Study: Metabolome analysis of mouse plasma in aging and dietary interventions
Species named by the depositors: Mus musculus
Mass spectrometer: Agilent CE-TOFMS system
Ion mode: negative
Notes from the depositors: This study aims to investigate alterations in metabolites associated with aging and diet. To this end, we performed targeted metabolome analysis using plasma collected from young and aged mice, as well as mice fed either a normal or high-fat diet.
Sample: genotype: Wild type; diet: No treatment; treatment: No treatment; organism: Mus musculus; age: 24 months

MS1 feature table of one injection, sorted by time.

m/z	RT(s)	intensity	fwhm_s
58.758	438	4.2e3	6
60.631	438	3.2e3	3
194.989	438	2.5e3	20
152.059	438	2.0e3	11
92.694	438	1.4e3	3
120.179	439	7.3e3	7
118.965	439	1.7e3	9
61.820	439	1.4e3	5
61.852	439	1.4e3	5
62.028	440	2.2e3	6
60.247	441	5.8e3	6
118.160	441	2.0e3	6
58.449	441	1.3e3	5
60.319	441	5.1e3	12
121.637	441	1.6e3	7
92.403	442	2.5e3	10
117.971	442	1.5e3	5
58.594	443	3.5e3	6
120.626	443	3.1e3	6
120.984	443	2.4e3	7
59.873	443	8.5e3	6
120.173	443	7.0e3	10
60.383	444	4.5e3	7
61.427	444	2.0e3	7
61.596	444	1.8e3	10
77.022	445	1.7e3	14
655.993	445	1.5e3	11
62.062	445	1.4e3	5
120.600	446	3.1e3	3
61.226	446	2.3e3	7
92.190	447	4.7e3	11
92.313	447	3.3e3	9
61.090	447	2.9e3	5
121.611	447	1.7e3	3
94.018	448	3.9e3	11
61.732	448	1.4e3	4
61.619	449	1.7e3	5
92.548	450	1.8e3	6
121.714	450	1.4e3	8
92.147	451	1.0e4	10
60.184	451	6.6e3	8
60.541	451	3.7e3	5
61.345	451	2.0e3	5
119.771	452	9.0e3	6
60.112	452	8.7e3	5
60.166	452	6.6e3	7
58.941	452	4.5e3	5
120.868	453	2.6e3	9
121.534	453	1.6e3	3
118.869	453	1.5e3	9
58.579	453	3.4e3	5
121.894	453	1.4e3	7
120.383	454	4.4e3	6
62.028	454	2.1e3	10
120.626	455	3.3e3	7
120.651	455	3.1e3	7
61.482	455	1.7e3	5
120.485	455	3.9e3	6
60.876	456	2.6e3	7
134.047	456	2.2e3	9
65.999	456	1.4e3	17
119.777	457	8.9e3	5
58.500	457	2.3e3	3
120.173	457	6.9e3	12
58.838	457	4.1e3	4
120.510	457	3.8e3	5
61.897	457	1.4e3	8
58.856	458	4.0e3	9
118.635	458	1.8e3	3
121.380	459	1.9e3	5
60.523	459	3.9e3	6
118.691	460	1.6e3	7
60.365	461	5.0e3	9
120.204	462	6.8e3	7
120.562	462	3.4e3	4
92.291	463	3.3e3	13
60.166	464	6.9e3	5
120.358	464	4.4e3	4
91.038	464	1.9e3	7
134.044	465	2.3e3	56
61.122	465	2.6e3	7
61.778	465	1.5e3	7
61.687	465	1.5e3	3
60.283	466	5.5e3	8
72.993	466	1.5e3	41
60.437	467	4.6e3	7
194.984	467	2.0e3	5
58.642	467	3.9e3	5
60.148	468	7.3e3	7
61.090	469	2.8e3	7
118.533	469	1.7e3	4
58.941	471	4.6e3	4
120.727	471	3.0e3	7
124.040	471	2.4e3	5
128.999	471	1.9e3	12
59.860	471	8.9e3	13
60.166	471	7.0e3	5
121.265	471	2.1e3	5
92.671	471	1.4e3	5
59.891	472	8.2e3	4
